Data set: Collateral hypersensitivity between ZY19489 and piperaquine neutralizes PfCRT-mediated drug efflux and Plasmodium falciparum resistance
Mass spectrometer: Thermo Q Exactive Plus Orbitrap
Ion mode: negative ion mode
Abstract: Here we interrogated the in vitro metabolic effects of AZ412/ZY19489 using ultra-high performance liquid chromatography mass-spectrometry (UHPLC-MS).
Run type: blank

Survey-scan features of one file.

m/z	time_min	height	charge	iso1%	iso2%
408.280	19.37	1.6e5	-	-	-
351.225	19.37	8.8e4	-	-	-
622.519	19.37	8.3e4	-	-	-
455.387	19.37	7.8e4	-	-	-
311.272	19.37	7.2e4	-	-	-
467.351	19.37	6.7e4	-	-	-
318.193	19.37	6.4e4	-	-	-
295.175	19.37	5.2e4	-	-	-
307.240	19.37	5.0e4	-	-	-
347.193	19.37	4.9e4	-	-	-
349.227	19.38	2.7e5	-	-	-
418.317	19.38	2.6e5	1	18	-
417.320	19.38	1.3e5	-	-	-
413.340	19.38	1.2e5	-	-	-
645.462	19.38	5.9e4	-	-	-
575.420	19.39	1.2e5	1	36	-
332.272	19.39	1.2e5	-	-	-
461.183	19.39	8.8e4	-	-	-
524.231	19.39	7.4e4	-	-	-
661.566	19.39	6.4e4	-	-	-
394.272	19.39	6.1e4	-	-	-
659.478	19.39	6.0e4	-	-	-
389.223	19.39	5.5e4	-	-	-
454.292	19.39	5.5e4	-	-	-
349.265	19.39	4.8e4	-	-	-
459.271	19.40	3.5e5	1	20	-
702.520	19.40	1.9e5	1	39	-
458.274	19.40	1.8e5	-	-	-
411.263	19.40	1.3e5	-	-	-
697.541	19.40	1.3e5	1	45	-
394.295	19.40	1.1e5	-	-	-
482.283	19.40	6.3e4	-	-	-
467.230	19.40	5.9e4	-	-	-
373.264	19.41	4.3e5	1	24	33
268.229	19.41	1.4e5	-	-	-
297.219	19.42	4.8e5	1	17	-
283.240	19.42	2.2e5	1	19	-
636.462	19.42	1.2e5	-	-	-
337.287	19.42	1.1e5	-	-	-
290.177	19.42	9.1e4	-	-	-
414.299	19.42	8.1e4	-	-	-
480.218	19.42	7.4e4	-	-	-
510.393	19.42	6.3e4	-	-	-
344.259	19.42	6.1e4	-	-	-
313.167	19.42	5.2e4	-	-	-
400.283	19.42	5.0e4	-	-	-
315.266	19.43	3.4e5	1	23	-
448.327	19.43	1.7e5	-	-	-
371.293	19.43	1.3e5	-	-	-
596.539	19.43	1.3e5	-	-	-
426.324	19.43	1.1e5	-	-	-
447.331	19.43	9.5e4	-	-	-
426.251	19.43	8.5e4	-	-	-
330.249	19.43	6.4e4	-	-	-
537.393	19.43	5.7e4	-	-	-
309.183	19.43	4.8e4	-	-	-
459.204	19.44	3.9e5	1	27	-
329.210	19.44	2.6e5	1	16	-
509.361	19.44	1.8e5	1	30	-
726.498	19.44	1.6e5	1	43	-
496.341	19.44	1.3e5	-	-	-
322.276	19.44	1.2e5	-	-	-
640.352	19.44	1.1e5	1	50	-
401.267	19.44	9.6e4	-	-	-
481.366	19.44	6.9e4	-	-	-
360.202	19.44	5.6e4	-	-	-
382.186	19.44	5.3e4	-	-	-
449.175	19.45	1.7e5	-	-	-
362.256	19.45	9.8e4	-	-	-
346.240	19.45	5.9e4	-	-	-
451.172	19.45	5.9e4	-	-	-
582.487	19.45	5.5e4	-	-	-
324.183	19.45	5.3e4	-	-	-
368.293	19.46	2.4e5	1	19	-
333.220	19.46	1.8e5	-	-	-
256.229	19.46	9.2e4	-	-	-
293.225	19.46	6.9e4	-	-	-
348.196	19.46	6.2e4	-	-	-
357.249	19.46	5.9e4	-	-	-
277.145	19.46	5.7e4	-	-	-
406.225	19.46	5.4e4	-	-	-
465.299	19.46	4.8e4	-	-	-
303.230	19.47	4.8e5	1	14	-
293.188	19.47	2.5e5	1	18	-
415.283	19.47	1.3e5	-	-	-
479.387	19.47	1.3e5	-	-	-
263.214	19.47	1.2e5	-	-	-
318.172	19.47	9.5e4	-	-	-
579.513	19.47	8.7e4	-	-	-
493.366	19.47	8.5e4	-	-	-
391.239	19.47	8.3e4	-	-	-
400.291	19.47	8.3e4	-	-	-
292.206	19.47	7.9e4	-	-	-
416.278	19.47	6.8e4	-	-	-
441.299	19.47	6.0e4	-	-	-
359.228	19.47	5.8e4	-	-	-
332.224	19.47	5.6e4	-	-	-
404.270	19.47	5.6e4	-	-	-
289.214	19.47	5.5e4	-	-	-
512.481	19.47	5.2e4	-	-	-
